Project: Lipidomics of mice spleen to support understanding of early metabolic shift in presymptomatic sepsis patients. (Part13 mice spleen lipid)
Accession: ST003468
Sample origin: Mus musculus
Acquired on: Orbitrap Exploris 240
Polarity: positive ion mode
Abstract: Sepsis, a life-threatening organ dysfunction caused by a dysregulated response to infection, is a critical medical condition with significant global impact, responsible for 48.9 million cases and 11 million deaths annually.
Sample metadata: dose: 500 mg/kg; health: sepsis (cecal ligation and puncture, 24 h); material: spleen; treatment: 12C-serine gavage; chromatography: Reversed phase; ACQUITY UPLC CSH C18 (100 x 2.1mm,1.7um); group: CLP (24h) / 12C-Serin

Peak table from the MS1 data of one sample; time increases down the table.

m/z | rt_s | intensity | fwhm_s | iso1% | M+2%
1073.306 | 839 | 3.1e5 | 5 | - | -
1392.191 | 839 | 2.8e5 | 5 | - | -
1284.273 | 839 | 2.6e5 | 13 | - | -
760.464 | 839 | 2.5e5 | 12 | - | -
664.588 | 840 | 1.2e6 | 4 | 37 | -
1386.194 | 840 | 9.2e5 | 14 | - | -
669.543 | 840 | 7.8e5 | 3 | 60 | -
1446.256 | 840 | 6.0e5 | 10 | - | -
685.516 | 840 | 4.2e5 | 3 | - | -
685.204 | 840 | 2.6e5 | 14 | - | -
1308.295 | 840 | 2.5e5 | 5 | - | -
223.064 | 840 | 2.4e5 | 14 | - | -
804.489 | 840 | 2.0e5 | 13 | - | -
808.622 | 841 | 4.7e5 | 4 | 55 | -
803.670 | 841 | 3.8e5 | 5 | - | -
744.242 | 841 | 3.3e5 | 3 | - | -
776.653 | 841 | 6.4e5 | 6 | 52 | -
220.935 | 841 | 2.0e5 | 13 | - | -
966.317 | 841 | 2.0e5 | 3 | 92 | -
1204.239 | 842 | 1.9e6 | 4 | 108 | 98
1219.256 | 842 | 1.9e6 | 4 | 101 | 73
1218.255 | 842 | 1.5e6 | 5 | - | -
1140.733 | 842 | 1.3e6 | 4 | 80 | 39
1103.319 | 842 | 9.0e5 | 5 | 82 | 52
1102.318 | 842 | 7.5e5 | 5 | - | -
1199.138 | 842 | 5.6e5 | 4 | 79 | 37
1067.645 | 842 | 5.3e5 | 3 | 89 | 33
1095.217 | 842 | 4.9e5 | 4 | - | -
1198.140 | 842 | 4.5e5 | 5 | - | -
1197.140 | 842 | 3.7e5 | 5 | - | -
1217.237 | 842 | 2.3e5 | 3 | - | -
1202.227 | 842 | 2.0e5 | 4 | - | -
1084.668 | 842 | 2.0e5 | 3 | - | -
593.598 | 843 | 8.6e5 | 5 | 40 | -
1116.333 | 843 | 7.5e5 | 11 | 81 | 94
1081.236 | 843 | 6.8e5 | 4 | 69 | 38
1080.237 | 843 | 5.8e5 | 4 | - | -
1096.217 | 843 | 5.7e5 | 4 | 84 | 68
1159.184 | 843 | 2.6e5 | 3 | 106 | 88
622.614 | 843 | 2.5e5 | 4 | - | -
781.582 | 843 | 2.0e5 | 8 | - | -
666.687 | 843 | 8.2e5 | 5 | 50 | -
812.698 | 843 | 2.7e5 | 4 | - | -
834.679 | 843 | 2.4e5 | 3 | - | -
1039.251 | 843 | 2.1e5 | 5 | - | -
1120.329 | 843 | 2.1e5 | 5 | - | -
966.226 | 844 | 7.6e5 | 3 | 91 | 97
828.685 | 844 | 3.8e5 | 5 | 53 | -
878.699 | 845 | 7.0e5 | 5 | 58 | -
694.525 | 845 | 2.0e5 | 3 | - | -
677.548 | 845 | 4.7e5 | 4 | 40 | -
672.594 | 845 | 4.6e5 | 3 | 48 | -
459.383 | 845 | 3.5e5 | 3 | - | -
693.523 | 845 | 2.7e5 | 4 | - | -
515.446 | 845 | 2.6e5 | 4 | - | -
655.567 | 845 | 2.3e5 | 3 | - | -
653.548 | 846 | 5.6e5 | 4 | - | -
631.565 | 846 | 3.4e5 | 3 | - | -
593.490 | 846 | 2.6e5 | 3 | - | -
669.521 | 846 | 2.1e5 | 3 | - | -
634.614 | 847 | 9.6e5 | 5 | 41 | -
656.596 | 847 | 7.1e5 | 3 | - | -
648.593 | 847 | 5.0e5 | 3 | 40 | -
1138.172 | 847 | 4.3e5 | 4 | 69 | -
884.712 | 847 | 3.5e5 | 3 | 72 | 51
707.702 | 847 | 3.4e5 | 3 | 49 | -
1157.270 | 847 | 3.3e5 | 3 | - | -
702.413 | 847 | 3.1e5 | 14 | - | -
616.604 | 847 | 3.0e5 | 3 | - | -
1155.181 | 847 | 2.3e5 | 4 | 78 | 86
793.612 | 847 | 2.0e5 | 3 | - | -
1326.229 | 847 | 2.1e6 | 12 | - | -
1330.225 | 847 | 1.6e6 | 10 | - | -
1144.273 | 847 | 1.4e6 | 4 | 106 | 82
1158.287 | 847 | 1.1e6 | 4 | 110 | 104
1191.315 | 847 | 9.0e5 | 5 | 98 | 71
648.629 | 847 | 7.9e5 | 4 | 36 | -
1332.226 | 847 | 4.9e5 | 12 | - | -
674.608 | 847 | 4.1e5 | 4 | - | -
852.685 | 847 | 4.0e5 | 6 | 47 | -
679.564 | 847 | 3.9e5 | 4 | - | -
1251.226 | 847 | 3.8e5 | 5 | 92 | 78
670.611 | 847 | 3.7e5 | 4 | 47 | -
1137.172 | 847 | 3.4e5 | 7 | - | -
1250.224 | 847 | 2.9e5 | 5 | - | -
630.580 | 847 | 2.8e5 | 5 | - | -
1140.214 | 847 | 2.5e5 | 4 | 112 | -
1207.300 | 848 | 1.6e6 | 3 | 106 | 78
1206.301 | 848 | 1.2e6 | 3 | - | -
1137.253 | 848 | 8.0e5 | 5 | - | -
1190.313 | 848 | 7.2e5 | 5 | - | -
1263.359 | 848 | 6.4e5 | 3 | 101 | 79
1024.340 | 848 | 4.5e5 | 3 | 102 | 65
1262.356 | 848 | 4.4e5 | 3 | - | -
740.640 | 848 | 3.6e5 | 10 | 67 | -
1052.372 | 848 | 3.4e5 | 3 | 79 | 79
608.598 | 848 | 3.3e5 | 4 | - | -
758.605 | 848 | 3.3e5 | 7 | 35 | -
610.184 | 848 | 2.5e5 | 17 | - | -
1038.347 | 848 | 2.3e5 | 3 | - | -
854.699 | 849 | 3.6e5 | 7 | 55 | -
1355.257 | 849 | 3.2e5 | 10 | 99 | 66
710.518 | 849 | 2.9e5 | 20 | - | -
834.640 | 849 | 2.6e5 | 3 | 84 | 92
918.694 | 849 | 2.1e5 | 3 | - | -
820.663 | 849 | 1.8e6 | 4 | 48 | 21
695.560 | 849 | 1.2e6 | 3 | 45 | -
1204.238 | 849 | 1.2e6 | 3 | - | -
711.532 | 849 | 5.8e5 | 3 | 58 | -
1478.243 | 849 | 2.4e5 | 11 | - | -
1295.287 | 849 | 2.3e5 | 3 | - | -
796.703 | 849 | 2.2e5 | 3 | 53 | -
780.672 | 849 | 2.0e5 | 3 | - | -
690.603 | 850 | 1.5e6 | 3 | 49 | -
1225.302 | 850 | 1.2e6 | 8 | 107 | 73
1206.232 | 850 | 9.2e5 | 3 | - | -
680.583 | 850 | 8.5e5 | 4 | 51 | -
888.304 | 850 | 8.2e5 | 4 | 83 | 68
1322.322 | 850 | 6.5e5 | 13 | 117 | -
685.539 | 850 | 4.9e5 | 3 | - | -
770.258 | 850 | 4.3e5 | 3 | 67 | 50
1202.226 | 850 | 3.5e5 | 3 | 92 | -
1369.267 | 850 | 3.2e5 | 7 | - | -
701.513 | 850 | 2.8e5 | 3 | - | -
1268.341 | 850 | 2.0e5 | 5 | - | -
844.679 | 851 | 1.4e6 | 5 | 46 | -
685.436 | 851 | 1.2e6 | 29 | 57 | -
1282.366 | 851 | 9.2e5 | 10 | - | -
1224.300 | 851 | 8.9e5 | 8 | - | -
1284.364 | 851 | 4.1e5 | 11 | - | -
1280.365 | 851 | 8.8e5 | 10 | - | -
766.655 | 851 | 5.4e5 | 7 | - | -
682.486 | 851 | 2.9e5 | 14 | - | -
817.301 | 852 | 2.0e6 | 4 | 73 | 35
758.258 | 852 | 1.2e6 | 3 | 74 | 53
841.716 | 852 | 5.5e5 | 4 | - | -
818.662 | 852 | 5.1e5 | 5 | 57 | -
639.659 | 852 | 3.5e5 | 40 | - | -
752.564 | 852 | 3.5e5 | 10 | - | -
537.535 | 852 | 3.3e5 | 16 | - | -
745.596 | 852 | 2.9e5 | 8 | - | -
227.449 | 852 | 2.5e5 | 8 | - | -
1296.162 | 852 | 1.9e6 | 3 | 74 | -
1296.565 | 852 | 1.9e6 | 3 | 68 | -
1296.202 | 852 | 1.9e6 | 3 | 54 | -
1140.732 | 852 | 1.8e6 | 4 | 89 | 40
1335.391 | 852 | 1.7e6 | 5 | - | -
1294.163 | 852 | 1.4e6 | 3 | 97 | -
1067.643 | 852 | 1.3e6 | 3 | 63 | 31
203.086 | 852 | 9.6e5 | 4 | - | -
565.567 | 852 | 6.7e5 | 52 | - | -
792.671 | 852 | 6.3e5 | 7 | 52 | -
1084.670 | 852 | 6.3e5 | 4 | - | -
1261.321 | 852 | 6.3e5 | 3 | - | -
739.552 | 852 | 5.8e5 | 35 | - | -
355.070 | 852 | 5.5e5 | 4 | - | -
721.595 | 852 | 5.3e5 | 4 | - | -
706.597 | 852 | 5.0e5 | 4 | 38 | -
1388.289 | 852 | 3.9e5 | 6 | - | -
323.847 | 852 | 3.9e5 | 3 | - | -
1259.328 | 852 | 3.7e5 | 3 | - | -
832.506 | 852 | 3.6e5 | 5 | - | -
323.596 | 852 | 3.4e5 | 3 | - | -
1353.536 | 852 | 3.4e5 | 3 | - | -
572.437 | 852 | 3.2e5 | 8 | - | -
512.416 | 852 | 3.1e5 | 97 | - | -
324.096 | 852 | 3.0e5 | 3 | - | -
476.306 | 852 | 3.0e5 | 17 | - | -
258.098 | 852 | 2.8e5 | 10 | - | -
242.121 | 852 | 2.7e5 | 12 | - | -
274.274 | 852 | 2.5e5 | 50 | - | -
396.332 | 852 | 2.1e5 | 16 | - | -
323.586 | 852 | 2.0e5 | 3 | - | -
1296.525 | 853 | 1.4e6 | 3 | 77 | -
1294.566 | 853 | 1.4e6 | 3 | - | -
1315.293 | 853 | 1.3e6 | 4 | 102 | -
1281.366 | 853 | 1.1e6 | 8 | - | -
1321.379 | 853 | 1.0e6 | 3 | - | -
359.028 | 853 | 7.1e5 | 3 | - | -
634.613 | 853 | 5.2e5 | 4 | - | -
285.010 | 853 | 4.7e5 | 3 | - | -
299.062 | 853 | 3.9e5 | 5 | - | -
1279.338 | 853 | 3.3e5 | 3 | - | -
1285.362 | 853 | 3.0e5 | 10 | - | -
1229.303 | 853 | 2.7e5 | 10 | - | -
772.615 | 853 | 2.7e5 | 6 | - | -
837.682 | 854 | 2.2e6 | 4 | 53 | -
870.694 | 854 | 8.0e5 | 5 | 50 | -
603.532 | 854 | 6.7e5 | 5 | - | -
1283.367 | 854 | 6.6e5 | 10 | - | -
452.394 | 854 | 5.4e5 | 5 | - | -
798.631 | 854 | 3.5e5 | 3 | - | -
964.783 | 854 | 2.0e5 | 15 | - | -
1200.070 | 854 | 7.1e5 | 3 | 90 | -
1358.316 | 854 | 5.5e5 | 5 | - | -
797.627 | 854 | 4.1e5 | 6 | - | -
1150.307 | 854 | 2.8e5 | 3 | - | -
1446.376 | 854 | 2.1e5 | 9 | - | -
611.628 | 854 | 2.0e5 | 4 | - | -
628.194 | 854 | 2.0e5 | 16 | - | -
1356.322 | 855 | 2.9e5 | 6 | - | -
817.472 | 855 | 2.9e5 | 4 | - | -
848.734 | 855 | 2.4e5 | 4 | - | -
642.603 | 856 | 2.0e6 | 5 | 45 | -
597.545 | 856 | 1.3e6 | 3 | 42 | -
313.274 | 856 | 1.2e6 | 3 | 23 | -
341.305 | 856 | 1.2e6 | 3 | 22 | -
687.514 | 856 | 1.1e6 | 5 | 41 | -
1232.040 | 856 | 8.1e5 | 3 | 93 | 42
670.634 | 856 | 5.9e5 | 3 | 45 | -
749.485 | 856 | 4.3e5 | 3 | - | -
677.486 | 856 | 4.1e5 | 4 | - | -
920.708 | 856 | 3.3e5 | 3 | - | -
755.501 | 856 | 3.2e5 | 3 | - | -
710.393 | 856 | 2.5e5 | 7 | - | -
1415.372 | 856 | 2.1e5 | 5 | - | -
750.407 | 856 | 1.0e6 | 5 | 52 | 52
682.502 | 856 | 3.3e5 | 3 | - | -
1310.301 | 856 | 3.1e5 | 5 | 63 | 51
631.567 | 856 | 2.9e5 | 3 | - | -
950.802 | 856 | 2.8e5 | 26 | - | -
679.564 | 856 | 2.4e5 | 4 | - | -
657.585 | 856 | 2.2e5 | 3 | - | -
1242.081 | 857 | 7.8e5 | 4 | 87 | 43
778.589 | 857 | 4.6e5 | 7 | 61 | -
1098.319 | 857 | 2.3e5 | 3 | 103 | -
566.570 | 857 | 2.2e5 | 16 | - | -
1447.258 | 857 | 2.1e5 | 6 | - | -
782.080 | 857 | 2.0e5 | 7 | - | -
645.543 | 858 | 2.0e6 | 5 | 37 | 11
894.695 | 858 | 9.8e5 | 5 | 62 | 25
1112.340 | 858 | 9.4e5 | 4 | 105 | -
661.518 | 858 | 6.9e5 | 5 | 44 | -
1272.257 | 858 | 4.9e5 | 12 | - | -
1084.305 | 858 | 4.7e5 | 3 | 84 | 82
1146.270 | 858 | 4.0e5 | 3 | 58 | -
1100.325 | 858 | 2.8e5 | 5 | 87 | -
682.635 | 858 | 2.4e5 | 3 | - | -
549.507 | 858 | 2.3e5 | 36 | - | -
696.650 | 858 | 2.3e5 | 16 | - | -
1123.240 | 858 | 2.2e5 | 9 | - | -
686.202 | 858 | 2.0e5 | 7 | - | -
625.237 | 858 | 2.0e5 | 10 | - | -
721.596 | 858 | 1.6e6 | 4 | 46 | -
1142.384 | 858 | 1.5e6 | 4 | 86 | 86
1156.386 | 858 | 1.2e6 | 4 | 97 | 82
1155.381 | 858 | 8.0e5 | 4 | - | -
716.641 | 858 | 6.8e5 | 5 | 61 | -
1115.194 | 858 | 3.4e5 | 3 | 115 | -
1141.366 | 858 | 2.9e5 | 3 | - | -
1116.515 | 858 | 2.9e5 | 3 | - | -
1158.288 | 858 | 2.5e5 | 10 | - | -
1160.286 | 858 | 2.4e5 | 9 | - | -
744.671 | 858 | 2.2e5 | 3 | - | -
666.604 | 860 | 8.0e5 | 5 | 49 | -
671.559 | 860 | 6.4e5 | 5 | 63 | -
1130.294 | 860 | 2.1e6 | 3 | 112 | 108
744.593 | 860 | 1.6e6 | 4 | 50 | 18
749.548 | 860 | 8.8e5 | 4 | - | -
1187.358 | 860 | 7.3e5 | 3 | 116 | -
1186.358 | 860 | 6.1e5 | 3 | - | -
765.522 | 860 | 4.0e5 | 3 | 60 | -
1010.324 | 860 | 3.9e5 | 3 | 94 | 92
772.623 | 860 | 3.4e5 | 4 | 68 | -
786.640 | 860 | 3.1e5 | 4 | - | -
800.655 | 860 | 2.9e5 | 4 | 81 | -
727.566 | 860 | 2.7e5 | 3 | - | -
774.357 | 861 | 5.6e5 | 3 | - | -
1281.306 | 861 | 2.2e5 | 3 | 112 | -
1370.269 | 862 | 2.6e5 | 10 | - | -
728.569 | 862 | 2.0e5 | 5 | - | -
732.581 | 862 | 2.4e5 | 3 | - | -
784.666 | 862 | 2.2e5 | 11 | - | -
707.704 | 863 | 2.1e6 | 4 | 48 | 15
1318.232 | 863 | 1.1e6 | 3 | 89 | 43
870.694 | 863 | 8.2e5 | 5 | 52 | 11
772.274 | 863 | 8.1e5 | 4 | 76 | 61
693.689 | 863 | 6.1e5 | 4 | 52 | -
735.734 | 863 | 3.4e5 | 3 | 50 | -
749.749 | 863 | 3.3e5 | 4 | - | -
1297.264 | 863 | 2.3e5 | 3 | - | -
738.597 | 863 | 2.2e5 | 3 | - | -
706.683 | 864 | 3.6e5 | 3 | - | -
1292.217 | 864 | 2.5e5 | 3 | - | -
1369.272 | 864 | 2.3e5 | 5 | - | -
692.665 | 864 | 2.0e5 | 3 | - | -
695.703 | 864 | 1.5e6 | 4 | 42 | -
892.244 | 864 | 1.3e6 | 4 | 74 | 69
604.603 | 864 | 1.2e6 | 4 | 46 | 11
1233.274 | 864 | 3.6e5 | 3 | 74 | 48
660.569 | 864 | 3.4e5 | 3 | 58 | -
681.689 | 864 | 2.6e5 | 3 | - | -
1232.275 | 864 | 2.3e5 | 3 | - | -
958.807 | 864 | 2.3e5 | 5 | 72 | -
692.619 | 864 | 2.3e5 | 4 | - | -
794.686 | 865 | 4.5e5 | 3 | 40 | -
850.655 | 865 | 4.1e5 | 4 | 53 | 58
909.715 | 865 | 3.4e5 | 7 | 51 | -
904.759 | 865 | 2.8e5 | 14 | 72 | -
1176.210 | 865 | 2.5e5 | 3 | - | -
712.645 | 865 | 2.0e5 | 15 | - | -
935.731 | 866 | 3.9e5 | 8 | 53 | -
1480.243 | 866 | 2.7e5 | 20 | 61 | 37
1206.294 | 866 | 1.8e6 | 5 | 110 | -
906.260 | 866 | 1.3e6 | 3 | - | -
907.260 | 866 | 1.2e6 | 3 | 81 | 44
1478.242 | 866 | 4.8e5 | 28 | - | -
902.744 | 866 | 3.0e5 | 9 | 57 | -
931.778 | 866 | 2.8e5 | 8 | - | -
1273.258 | 866 | 2.2e5 | 16 | - | -
1382.290 | 867 | 1.4e6 | 16 | 119 | -
1409.409 | 867 | 1.1e6 | 4 | - | -
1262.356 | 867 | 7.6e5 | 5 | 99 | -
1476.240 | 867 | 3.3e5 | 35 | - | -
1112.342 | 867 | 2.9e5 | 3 | - | -
1469.454 | 867 | 2.2e5 | 3 | - | -
790.586 | 867 | 2.1e5 | 5 | - | -
778.914 | 867 | 2.1e5 | 17 | - | -
1390.311 | 868 | 1.3e6 | 3 | 95 | 82
1369.603 | 868 | 1.2e6 | 4 | 109 | 75
1369.164 | 868 | 1.2e6 | 4 | 115 | 81
1370.207 | 868 | 1.1e6 | 3 | 68 | 61
1369.559 | 868 | 8.9e5 | 3 | 81 | -
1389.309 | 868 | 8.7e5 | 3 | - | -
1368.164 | 868 | 7.8e5 | 3 | - | -
1369.211 | 868 | 7.7e5 | 3 | - | -
1368.603 | 868 | 7.2e5 | 3 | - | -
1395.398 | 868 | 5.5e5 | 5 | - | -
299.062 | 868 | 5.2e5 | 4 | - | -
1334.344 | 868 | 4.5e5 | 3 | 106 | 89
359.029 | 868 | 4.1e5 | 3 | - | -
1474.339 | 868 | 4.0e5 | 22 | - | -
1126.389 | 868 | 3.9e5 | 3 | 97 | 73
355.070 | 868 | 3.8e5 | 4 | - | -
1369.665 | 868 | 3.4e5 | 3 | - | -
1354.356 | 868 | 3.4e5 | 3 | 109 | -
528.411 | 868 | 2.8e5 | 12 | - | -
268.978 | 868 | 2.5e5 | 3 | - | -
1100.214 | 868 | 2.5e5 | 7 | 83 | 76
1383.395 | 868 | 2.4e5 | 3 | 100 | -
514.395 | 868 | 2.0e5 | 17 | - | -
342.602 | 868 | 2.0e5 | 3 | - | -
928.760 | 868 | 4.6e5 | 6 | 74 | -
930.775 | 868 | 4.0e5 | 9 | - | -
818.263 | 868 | 2.8e5 | 3 | 81 | -
781.581 | 868 | 2.3e5 | 4 | - | -
643.483 | 868 | 2.2e5 | 3 | - | -
788.479 | 868 | 2.1e5 | 13 | - | -
1477.243 | 869 | 4.0e5 | 26 | - | -
1479.242 | 869 | 3.8e5 | 32 | - | -
933.711 | 869 | 2.8e5 | 9 | 53 | -
569.434 | 869 | 2.5e5 | 14 | - | -
731.537 | 869 | 2.2e5 | 5 | - | -
829.716 | 870 | 3.6e5 | 6 | - | -
830.700 | 870 | 2.9e5 | 7 | 60 | -
917.720 | 871 | 3.1e5 | 9 | 54 | -
1040.245 | 871 | 3.0e5 | 3 | 105 | 85
913.768 | 872 | 2.6e5 | 9 | 52 | -
1322.322 | 873 | 1.4e6 | 18 | 125 | -
1327.322 | 873 | 5.2e5 | 18 | - | -
1308.298 | 873 | 2.4e5 | 7 | 101 | -
656.583 | 873 | 4.4e5 | 16 | 45 | -
963.323 | 873 | 3.7e5 | 4 | 88 | 56
661.538 | 873 | 2.3e5 | 6 | - | -
650.645 | 874 | 1.7e6 | 4 | 46 | 8
672.627 | 874 | 9.6e5 | 4 | 45 | 12
723.734 | 874 | 4.2e5 | 4 | 47 | -
962.322 | 874 | 3.7e5 | 3 | - | -
1296.283 | 874 | 2.5e5 | 12 | 67 | -
1326.322 | 875 | 1.0e6 | 18 | - | -
1359.310 | 875 | 4.5e5 | 17 | - | -
1356.317 | 875 | 4.0e5 | 16 | 130 | -
845.279 | 875 | 2.4e5 | 4 | 84 | -
890.319 | 875 | 1.3e6 | 3 | - | -
891.320 | 875 | 1.2e6 | 3 | 84 | 49
1229.400 | 875 | 6.2e5 | 4 | - | -
682.599 | 875 | 5.3e5 | 3 | 37 | -
912.766 | 875 | 4.0e5 | 9 | - | -
687.554 | 875 | 2.6e5 | 4 | - | -
624.629 | 875 | 2.5e5 | 5 | 44 | -
269.226 | 875 | 2.5e5 | 4 | - | -
844.277 | 875 | 2.4e5 | 4 | - | -
738.660 | 875 | 2.3e5 | 3 | - | -
810.604 | 875 | 2.1e5 | 5 | - | -
1230.403 | 876 | 1.1e6 | 4 | 103 | 85
1216.401 | 876 | 7.1e5 | 3 | 115 | -
708.614 | 876 | 4.3e5 | 5 | 56 | 26
840.706 | 876 | 3.3e5 | 4 | 65 | -
1472.339 | 876 | 2.6e5 | 18 | - | -
1430.378 | 876 | 2.1e5 | 3 | - | -
1215.384 | 876 | 2.1e5 | 3 | - | -
713.569 | 876 | 2.0e5 | 4 | - | -
832.279 | 877 | 3.3e5 | 3 | - | -
833.279 | 877 | 2.8e5 | 3 | 67 | 43
1130.331 | 877 | 2.6e5 | 4 | 109 | -
966.812 | 877 | 2.5e5 | 9 | 73 | -
910.750 | 877 | 2.4e5 | 9 | - | -
915.705 | 877 | 2.0e5 | 9 | - | -
1204.314 | 877 | 1.1e6 | 4 | 112 | -
1262.362 | 877 | 1.0e6 | 5 | 119 | 98
